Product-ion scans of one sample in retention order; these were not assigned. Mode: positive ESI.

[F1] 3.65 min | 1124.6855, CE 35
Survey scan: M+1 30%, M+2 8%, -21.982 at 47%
994.610 , 7
995.684 , 6
1065.687 , 100
1066.626 , 94
1105.651 , 23
1106.602 , 24

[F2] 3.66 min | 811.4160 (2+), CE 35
666.261 , 9
680.204 , 51
680.949 , 15
722.778 , 13
736.764 , 100
737.482 , 32
788.323 , 15
793.620 , 13
1164.608 , 10
1165.540 , 14

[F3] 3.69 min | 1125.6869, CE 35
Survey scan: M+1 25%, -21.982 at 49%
995.647 , 5
996.678 , 8
1066.030 , 9
1066.840 , 61
1067.676 , 100
1097.754 , 5
1106.722 , 13
1107.688 , 29

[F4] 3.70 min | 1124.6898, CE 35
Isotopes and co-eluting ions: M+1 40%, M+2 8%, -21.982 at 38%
995.648 , 7
1038.801 , 4
1065.797 , 26
1066.660 , 100
1105.871 , 5
1106.665 , 27

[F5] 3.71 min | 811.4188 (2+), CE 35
666.233 , 12
680.201 , 44
681.030 , 13
722.743 , 10
736.754 , 100
737.543 , 21
788.251 , 12
793.375 , 8
1164.499 , 12
1165.521 , 12

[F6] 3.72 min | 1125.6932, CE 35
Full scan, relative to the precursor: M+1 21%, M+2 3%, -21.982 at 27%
995.604 , 7
996.598 , 6
1038.656 , 4
1065.991 , 14
1066.651 , 100
1067.617 , 92
1106.621 , 26
1107.614 , 27

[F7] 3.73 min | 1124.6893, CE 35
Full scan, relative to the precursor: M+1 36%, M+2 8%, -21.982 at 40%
994.607 , 6
995.602 , 7
1038.675 , 4
1065.665 , 79
1066.643 , 100
1105.706 , 19
1106.649 , 24

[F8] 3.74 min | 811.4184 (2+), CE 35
666.283 , 12
680.164 , 51
681.087 , 11
722.837 , 13
736.678 , 100
737.423 , 28
788.246 , 16
789.116 , 9
1164.515 , 10
1165.618 , 18

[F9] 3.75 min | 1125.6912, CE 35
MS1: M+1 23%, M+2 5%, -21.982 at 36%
995.587 , 8
996.568 , 6
1066.077 , 17
1066.773 , 100
1067.669 , 73
1106.646 , 22
1107.659 , 23

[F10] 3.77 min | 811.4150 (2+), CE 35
666.150 , 13
679.804 , 27
680.506 , 42
722.741 , 12
736.586 , 100
737.474 , 23
788.127 , 19
793.604 , 9
1164.580 , 15
1165.547 , 13

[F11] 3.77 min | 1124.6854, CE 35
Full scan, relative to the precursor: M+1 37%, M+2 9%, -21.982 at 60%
995.588 , 7
1038.664 , 4
1065.600 , 53
1066.636 , 100
1105.650 , 10
1106.646 , 25

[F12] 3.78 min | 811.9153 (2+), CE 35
666.155 , 13
680.254 , 56
681.032 , 34
722.827 , 13
736.776 , 100
737.496 , 95
788.624 , 29
793.718 , 16
1164.615 , 12
1165.605 , 22

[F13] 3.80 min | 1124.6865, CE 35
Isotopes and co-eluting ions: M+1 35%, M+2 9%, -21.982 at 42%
994.555 , 5
995.614 , 7
1065.656 , 67
1066.599 , 100
1105.671 , 14
1106.617 , 25

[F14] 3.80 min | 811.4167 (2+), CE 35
666.105 , 13
680.095 , 50
680.962 , 7
723.057 , 11
736.634 , 100
737.428 , 17
788.131 , 18
793.597 , 8
1164.522 , 15
1165.524 , 12

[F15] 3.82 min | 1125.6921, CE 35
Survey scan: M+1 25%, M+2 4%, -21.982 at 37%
995.689 , 6
996.577 , 7
1066.552 , 68
1067.619 , 100
1097.782 , 5
1106.613 , 14
1107.673 , 31

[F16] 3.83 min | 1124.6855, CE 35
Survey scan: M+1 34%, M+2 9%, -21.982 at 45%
994.522 , 6
995.626 , 7
1065.667 , 88
1066.628 , 100
1096.673 , 4
1105.633 , 19
1106.611 , 25

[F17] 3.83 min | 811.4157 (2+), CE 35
679.800 , 23
680.550 , 33
722.400 , 7
723.082 , 10
736.639 , 100
737.459 , 21
788.128 , 20
793.257 , 8
1164.529 , 14
1165.575 , 11

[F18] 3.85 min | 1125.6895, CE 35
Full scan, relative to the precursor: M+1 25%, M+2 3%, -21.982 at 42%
995.596 , 5
996.639 , 8
1065.890 , 6
1066.797 , 66
1067.682 , 100
1097.708 , 5
1106.626 , 14
1107.774 , 30

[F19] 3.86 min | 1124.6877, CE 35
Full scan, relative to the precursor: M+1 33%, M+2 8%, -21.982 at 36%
994.594 , 5
995.667 , 7
1038.655 , 5
1065.666 , 65
1066.627 , 100
1105.651 , 15
1106.610 , 26

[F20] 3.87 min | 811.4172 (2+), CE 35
666.503 , 13
680.137 , 71
680.982 , 15
722.751 , 15
736.343 , 57
737.011 , 100
788.135 , 27
793.211 , 11
1164.565 , 18
1165.599 , 18

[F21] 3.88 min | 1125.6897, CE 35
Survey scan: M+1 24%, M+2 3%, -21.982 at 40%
995.577 , 6
996.627 , 6
1039.672 , 4
1066.125 , 20
1066.845 , 82
1067.679 , 100
1097.680 , 4
1106.625 , 17
1107.648 , 29

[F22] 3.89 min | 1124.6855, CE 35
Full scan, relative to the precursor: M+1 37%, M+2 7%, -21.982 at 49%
994.613 , 5
995.594 , 7
1038.680 , 4
1065.713 , 63
1066.648 , 100
1105.792 , 16
1106.692 , 21

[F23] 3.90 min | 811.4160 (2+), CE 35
666.224 , 14
680.169 , 45
680.892 , 10
723.044 , 11
736.765 , 100
737.477 , 31
788.492 , 22
793.959 , 8
1164.496 , 8
1165.552 , 17

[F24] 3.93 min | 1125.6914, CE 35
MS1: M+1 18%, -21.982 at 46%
995.615 , 7
996.639 , 6
1039.645 , 4
1066.574 , 100
1067.588 , 98
1106.660 , 22
1107.649 , 24

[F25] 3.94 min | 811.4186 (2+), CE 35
666.366 , 14
680.168 , 51
680.986 , 15
723.115 , 9
728.095 , 7
736.716 , 100
737.457 , 29
788.228 , 20
1164.504 , 10
1165.520 , 14

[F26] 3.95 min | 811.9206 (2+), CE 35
666.604 , 15
680.261 , 53
681.077 , 28
722.822 , 11
736.745 , 100
737.476 , 68
788.326 , 15
789.089 , 20
1164.610 , 11
1165.579 , 21

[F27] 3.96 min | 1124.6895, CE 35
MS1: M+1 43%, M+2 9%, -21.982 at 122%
994.663 , 7
995.643 , 6
1065.668 , 100
1066.639 , 83
1105.706 , 24
1106.658 , 21

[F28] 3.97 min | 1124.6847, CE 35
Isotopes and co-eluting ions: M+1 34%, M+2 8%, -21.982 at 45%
994.517 , 4
995.610 , 7
1038.622 , 5
1065.673 , 45
1066.620 , 100
1096.592 , 4
1105.567 , 10
1106.595 , 25

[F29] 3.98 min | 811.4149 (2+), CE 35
666.123 , 13
679.858 , 29
680.595 , 29
722.362 , 7
723.140 , 9
736.617 , 100
737.413 , 16
788.162 , 20
1164.521 , 17
1165.568 , 10

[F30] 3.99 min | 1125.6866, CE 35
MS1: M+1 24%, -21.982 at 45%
996.693 , 6
1039.624 , 4
1065.833 , 5
1066.659 , 50
1067.636 , 100
1106.626 , 11
1107.670 , 28

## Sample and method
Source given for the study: Brassica oleracea var. capitata
Instrument: LTQ-FT (Thermo Fisher Scientific)
Sample: cultivar: Satsuki Jouou; organism: Brassica oleracea var. capitata; tissue: leaf
Title: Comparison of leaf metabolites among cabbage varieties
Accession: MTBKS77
